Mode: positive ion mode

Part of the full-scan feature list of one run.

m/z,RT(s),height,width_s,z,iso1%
591.550,953,1.4e2,7,-,-
478.422,953,1.4e2,46,-,-
610.604,953,1.3e2,8,-,-
533.469,953,1.2e2,12,-,-
662.631,953,1.2e2,33,-,-
474.384,953,7.5e1,6,-,-
499.379,953,6.5e1,6,-,-
671.598,953,5.6e1,5,-,-
687.631,953,5.1e1,5,-,-
714.656,953,4.4e1,4,-,-
471.465,953,3.5e1,6,-,-
658.500,953,1.3e2,4,-,-
613.510,953,1.0e2,4,-,-
643.554,953,9.0e1,7,-,-
394.336,953,6.2e1,9,-,-
680.561,953,4.9e1,4,-,-
451.381,954,1.1e2,25,-,-
435.354,954,9.4e1,25,-,-
543.427,954,9.2e1,9,-,-
656.582,954,9.1e1,10,-,-
463.386,954,9.0e1,18,-,-
746.543,954,8.6e1,23,-,-
439.382,954,6.8e1,4,-,-
659.608,954,6.0e1,24,-,-
644.472,954,5.5e1,10,-,-
407.324,954,5.3e1,15,-,-
471.346,954,5.2e1,5,-,-
666.655,954,4.7e1,4,-,-
355.292,954,3.5e1,4,-,-
584.492,954,1.3e2,3,-,-
599.496,954,1.0e2,7,-,-
654.563,954,8.7e1,8,-,-
461.369,954,8.1e1,13,-,-
569.451,954,7.1e1,6,-,-
446.341,954,6.9e1,4,-,-
514.416,954,6.4e1,3,-,-
528.534,954,6.3e1,9,-,-
760.570,954,4.6e1,4,-,-
424.361,955,1.3e2,32,-,-
660.616,955,1.2e2,25,1,57
652.627,955,9.7e1,5,-,-
391.277,955,9.2e1,5,-,-
587.512,955,9.1e1,2,-,-
450.383,955,8.7e1,5,-,-
654.581,955,8.4e1,5,-,-
499.388,955,8.0e1,10,-,-
1118.354,955,5.7e1,3,-,-
791.566,955,3.7e1,4,-,-
661.470,955,3.2e1,5,-,-
544.466,955,1.4e2,25,-,-
491.419,955,1.1e2,8,-,-
497.474,955,1.0e2,5,-,-
678.659,955,7.8e1,7,1,63
515.404,955,7.5e1,8,-,-
338.336,955,7.0e1,17,-,-
600.439,955,6.6e1,3,-,-
395.215,955,5.9e1,3,-,-
141.959,955,5.9e1,14,-,-
394.342,955,5.3e1,3,-,-
547.374,955,4.8e1,5,-,-
678.228,955,4.3e1,13,-,-
282.271,955,4.2e1,4,-,-
730.540,955,4.1e1,4,-,-
511.370,955,4.0e1,5,-,-
601.515,956,1.2e2,10,-,-
475.382,956,9.1e1,2,-,-
631.575,956,7.9e1,9,-,-
668.578,956,7.5e1,10,-,-
696.615,956,5.9e1,5,-,-
409.349,956,5.8e1,3,-,-
700.641,956,5.7e1,8,-,-
674.503,956,4.7e1,5,-,-
354.278,956,4.6e1,3,-,-
680.679,956,4.6e1,7,-,-
458.451,956,4.5e1,5,-,-
498.385,956,1.3e2,43,-,-
487.374,956,1.0e2,4,-,-
465.400,956,1.0e2,19,-,-
447.352,956,9.6e1,17,-,-
542.546,956,6.9e1,9,-,-
663.641,956,6.7e1,5,-,-
655.559,956,6.4e1,8,-,-
790.568,956,4.9e1,3,-,-
567.549,957,1.4e2,10,-,-
607.580,957,1.1e2,9,-,-
505.437,957,9.9e1,9,-,-
624.624,957,9.4e1,4,-,-
553.398,957,6.9e1,4,-,-
706.680,957,4.4e1,4,-,-
368.308,957,3.5e1,3,-,-
406.330,957,3.3e1,5,-,-
511.485,957,1.3e2,41,-,-
559.472,957,1.0e2,10,-,-
380.313,957,8.5e1,6,-,-
686.633,957,7.1e1,9,-,-
712.621,957,6.9e1,4,-,-
363.269,957,6.4e1,5,-,-
468.437,958,1.4e2,4,-,-
530.447,958,1.4e2,5,-,-
658.492,958,1.3e2,16,-,-
541.538,958,1.1e2,8,-,-
512.398,958,1.1e2,20,-,-
640.554,958,8.1e1,6,-,-
408.353,958,7.8e1,9,-,-
649.612,958,7.0e1,4,-,-
513.503,958,6.8e1,8,-,-
645.588,958,6.6e1,6,-,-
149.024,958,6.1e1,53,-,-
747.535,958,4.9e1,11,-,-
444.338,958,4.7e1,17,-,-
336.295,958,4.4e1,5,-,-
389.274,958,4.1e1,21,-,-
349.284,958,3.8e1,4,-,-
705.509,958,3.6e1,3,-,-
581.455,958,3.5e1,3,-,-
670.585,958,1.0e2,11,-,-
543.433,958,1.0e2,4,-,-
479.424,958,9.8e1,30,-,-
583.577,958,7.9e1,7,-,-
682.610,958,6.9e1,9,-,-
365.282,958,6.6e1,10,-,-
486.485,958,6.4e1,7,-,-
460.367,958,6.0e1,5,-,-
429.309,958,5.9e1,9,-,-
409.342,958,5.4e1,7,-,-
677.660,958,5.3e1,4,-,-
556.566,958,5.3e1,8,-,-
395.331,958,4.4e1,15,-,-
497.467,959,1.3e2,9,-,-
493.436,959,1.2e2,14,-,-
621.581,959,1.1e2,4,-,-
453.396,959,9.2e1,5,-,-
623.605,959,8.1e1,6,-,-
439.378,959,7.9e1,6,-,-
415.291,959,6.2e1,15,-,-
659.484,959,5.6e1,4,-,-
472.470,959,4.4e1,10,-,-
286.907,959,3.4e1,4,-,-
542.430,959,1.3e2,6,-,-
525.505,959,1.3e2,4,-,-
495.450,959,1.2e2,68,-,-
423.343,959,1.1e2,15,-,-
638.635,959,1.0e2,11,-,-
473.358,959,8.5e1,22,-,-
668.596,959,7.7e1,5,-,-
616.447,959,6.9e1,7,-,-
486.384,959,6.6e1,8,-,-
611.616,959,5.6e1,2,-,-
446.360,959,5.0e1,4,-,-
398.356,959,4.3e1,7,-,-
471.458,959,4.0e1,7,-,-
533.460,960,1.2e2,6,-,-
684.585,960,8.9e1,4,-,-
433.339,960,7.0e1,61,-,-
528.537,960,6.5e1,9,-,-
597.483,960,6.5e1,5,-,-
568.447,960,6.5e1,9,-,-
457.342,960,6.4e1,14,-,-
354.284,960,5.3e1,6,-,-
291.246,960,5.0e1,6,-,-
716.695,960,4.1e1,4,-,-
454.368,960,1.4e2,4,-,-
493.432,960,1.1e2,6,-,-
485.372,960,1.1e2,9,-,-
513.510,960,7.4e1,6,-,-
352.295,960,5.6e1,20,-,-
689.644,960,5.4e1,6,-,-
790.575,960,5.4e1,9,-,-
675.648,960,5.1e1,5,-,-
610.167,960,4.5e1,7,-,-
483.456,961,8.1e1,7,-,-
631.580,961,8.0e1,4,-,-
533.359,961,6.9e1,10,-,-
646.602,961,1.4e2,42,-,-
598.507,961,1.3e2,15,-,-
626.558,961,1.1e2,4,-,-
487.368,961,1.1e2,8,-,-
441.363,961,9.7e1,5,-,-
467.425,961,8.5e1,4,-,-
273.164,961,7.0e1,14,-,-
500.508,961,5.0e1,5,-,-
639.639,961,5.0e1,9,-,-
102.090,961,4.9e1,10,-,-
402.285,961,4.1e1,7,-,-
732.692,961,3.7e1,6,-,-
381.322,961,3.6e1,4,-,-
612.528,962,1.4e2,5,-,-
519.448,962,1.1e2,50,-,-
660.622,962,1.0e2,3,-,-
515.416,962,8.3e1,12,-,-
703.525,962,7.7e1,15,-,-
677.639,962,6.9e1,5,-,-
353.282,962,6.3e1,25,-,-
660.468,962,6.2e1,5,-,-
541.422,962,5.9e1,9,-,-
583.587,962,5.8e1,5,-,-
352.304,962,5.8e1,9,-,-
293.278,962,3.3e1,5,-,-
635.602,962,9.6e1,7,-,-
643.535,962,8.4e1,4,-,-
474.388,962,7.5e1,5,-,-
363.273,962,6.9e1,9,-,-
485.476,962,5.7e1,5,-,-
514.515,962,5.4e1,11,-,-
414.386,962,3.4e1,3,-,-
245.881,962,3.2e1,7,-,-
424.366,963,1.2e2,10,-,-
426.385,963,1.1e2,15,-,-
514.414,963,7.5e1,7,-,-
657.587,963,5.5e1,4,-,-
598.599,963,5.1e1,4,-,-
628.549,964,1.3e2,10,-,-
642.564,964,1.2e2,5,-,-
587.508,964,8.9e1,3,-,-
456.438,964,7.5e1,13,-,-
540.411,964,6.3e1,6,-,-
689.655,964,5.1e1,4,-,-
393.310,964,4.5e1,7,-,-
382.332,964,3.8e1,2,-,-
619.578,964,1.1e2,10,-,-
555.551,964,1.1e2,51,-,-
674.631,964,1.0e2,73,-,-
462.391,964,7.9e1,28,-,-
448.374,964,7.6e1,26,-,-
690.658,964,7.5e1,23,-,-
597.595,964,6.5e1,7,-,-
663.453,964,6.1e1,2,-,-
500.403,964,5.6e1,7,-,-
409.352,964,5.4e1,4,-,-
486.486,964,5.1e1,6,-,-
584.592,964,5.0e1,13,-,-
790.556,964,4.7e1,4,-,-
438.378,965,1.4e2,15,-,-
612.508,965,1.3e2,5,-,-
335.272,965,1.1e2,16,-,-
676.649,965,9.5e1,8,-,-
450.389,965,9.5e1,10,-,-
557.453,965,9.1e1,4,-,-
488.395,965,7.8e1,8,-,-
627.525,965,6.7e1,4,-,-
666.670,965,6.6e1,6,-,-
702.658,965,6.5e1,17,-,-
397.328,965,6.3e1,11,-,-
701.552,965,5.5e1,4,-,-
381.309,965,4.1e1,5,-,-
678.230,965,4.0e1,14,-,-
425.254,965,3.5e1,6,-,-
410.338,965,1.3e2,6,-,-
464.403,965,1.1e2,12,-,-
613.514,965,9.1e1,11,-,-
447.357,965,9.1e1,6,-,-
437.364,965,8.7e1,19,-,-
442.426,965,5.4e1,6,-,-
547.377,965,4.7e1,5,-,-
607.569,966,1.4e2,26,-,-
478.415,966,1.1e2,9,-,-
441.355,966,1.1e2,3,-,-
541.532,966,1.0e2,11,-,-
449.369,966,9.9e1,44,-,-
513.405,966,9.6e1,9,-,-
502.417,966,9.0e1,16,-,-
623.606,966,8.5e1,5,-,-
467.419,966,6.8e1,4,-,-
707.492,966,6.0e1,3,-,-
659.601,966,5.6e1,7,-,-
672.501,966,5.0e1,7,-,-
499.489,966,4.7e1,4,-,-
570.586,966,4.3e1,4,-,-
465.312,966,3.4e1,4,-,-
575.513,966,1.3e2,9,-,-
436.379,966,1.0e2,6,-,-
517.434,966,9.6e1,5,-,-
570.573,966,5.2e1,12,-,-
419.318,966,5.1e1,4,-,-
525.387,966,5.0e1,6,-,-
499.496,966,4.8e1,3,-,-
392.298,966,3.7e1,4,-,-
581.563,967,1.4e2,10,-,-
617.558,967,1.1e2,9,-,-
436.372,967,9.4e1,39,-,-
475.388,967,8.6e1,13,-,-
649.610,967,7.7e1,4,-,-
501.402,967,7.6e1,5,-,-
515.406,967,7.4e1,4,-,-
686.634,967,6.1e1,6,-,-
354.277,967,5.9e1,5,-,-
601.523,967,1.2e2,6,-,-
688.644,967,1.1e2,13,-,-
647.605,967,8.0e1,12,-,-
489.325,967,6.6e1,9,-,-
291.251,967,6.1e1,23,-,-
744.564,967,4.6e1,4,-,-
688.498,967,4.2e1,4,-,-
410.343,968,1.3e2,49,-,-
455.391,968,1.1e2,6,-,-
664.647,968,9.4e1,8,-,-
633.586,968,9.1e1,14,-,-
527.516,968,7.7e1,8,-,-
439.383,968,7.4e1,4,-,-
698.608,968,7.3e1,4,-,-
408.352,968,6.8e1,17,-,-
533.355,968,6.4e1,3,-,-
313.234,968,6.3e1,5,-,-
500.499,968,5.6e1,16,-,-
747.532,968,5.0e1,8,-,-
679.670,968,4.0e1,4,-,-
406.335,968,3.6e1,4,-,-
322.287,968,3.4e1,7,-,-
466.417,968,1.4e2,4,-,-
542.427,968,1.4e2,25,-,-
527.415,968,9.3e1,13,-,-
672.617,968,8.6e1,35,-,-
623.613,968,7.9e1,4,-,-
699.570,968,7.8e1,4,-,-
411.353,968,7.4e1,7,-,-
513.502,968,7.0e1,6,-,-
429.313,968,6.1e1,5,-,-
409.345,968,6.0e1,13,-,-
625.628,968,5.1e1,7,-,-
375.263,968,4.9e1,4,-,-
920.684,968,4.3e1,3,-,-
705.681,968,3.6e1,3,-,-
530.451,969,1.2e2,6,-,-
479.410,969,1.2e2,6,-,-
610.608,969,1.1e2,9,-,-
631.563,969,9.9e1,4,-,-
704.669,969,7.2e1,8,-,-
474.386,969,6.5e1,2,-,-
751.513,969,4.8e1,4,-,-
403.293,969,4.0e1,14,-,-
695.564,969,3.7e1,5,-,-
584.483,969,1.3e2,8,-,-
424.358,969,1.3e2,10,-,-
507.453,969,1.2e2,15,-,-
447.348,969,1.1e2,12,-,-
497.471,969,1.0e2,9,-,-
499.390,969,9.3e1,7,-,-
542.549,969,6.1e1,6,-,-
692.675,969,5.7e1,5,-,-
461.267,969,5.3e1,3,-,-
485.486,969,3.8e1,6,-,-
445.319,970,1.4e2,9,-,-
547.478,970,1.2e2,5,-,-
490.420,970,1.1e2,32,-,-
569.565,970,9.6e1,13,-,-
658.606,970,9.5e1,26,-,-
473.359,970,9.0e1,4,-,-
746.547,970,8.9e1,10,-,-
626.526,970,8.8e1,5,-,-
141.982,970,6.0e1,7,-,-
349.286,970,4.5e1,4,-,-
688.476,970,4.0e1,3,-,-
685.502,970,1.4e2,12,-,-
448.365,970,8.8e1,14,-,-
682.579,970,7.7e1,3,-,-
500.391,970,6.5e1,12,-,-
469.349,970,5.9e1,3,-,-
511.381,970,5.7e1,3,-,-
710.615,970,5.6e1,4,-,-
730.680,970,4.6e1,4,-,-
556.446,971,1.4e2,7,-,-
485.375,971,1.2e2,13,-,-
609.588,971,1.1e2,12,-,-
366.311,971,1.0e2,18,-,-
690.658,971,8.2e1,7,-,-
448.372,971,7.4e1,5,-,-
702.665,971,5.6e1,8,-,-
611.610,971,5.4e1,8,-,-
583.480,971,5.3e1,4,-,-
706.680,971,5.1e1,5,-,-
319.293,971,4.9e1,5,-,-
402.283,971,4.5e1,5,-,-
410.345,971,1.3e2,5,-,-
423.341,971,1.0e2,4,-,-
541.434,971,8.1e1,5,-,-
513.508,971,7.7e1,10,-,-
489.397,971,7.5e1,4,-,-
655.544,971,7.1e1,9,-,-
421.341,971,6.9e1,25,-,-
367.300,971,6.8e1,10,-,-
660.462,971,6.3e1,6,-,-
217.105,971,6.1e1,16,-,-
355.289,971,6.0e1,14,-,-
675.626,971,5.3e1,5,-,-
319.297,971,5.0e1,5,-,-
598.615,971,3.8e1,4,-,-
215.124,971,3.4e1,11,-,-
628.546,972,1.3e2,2,-,-
644.585,972,1.3e2,30,-,-
557.448,972,1.1e2,14,-,-
452.393,972,1.1e2,4,-,-
484.480,972,1.1e2,4,-,-
468.438,972,1.0e2,4,-,-
463.386,972,9.0e1,12,-,-
477.402,972,8.8e1,6,-,-
631.579,972,8.3e1,4,-,-
422.358,972,7.7e1,37,-,-
501.390,972,7.5e1,3,-,-
652.654,972,6.9e1,8,-,-
365.279,972,6.2e1,21,-,-
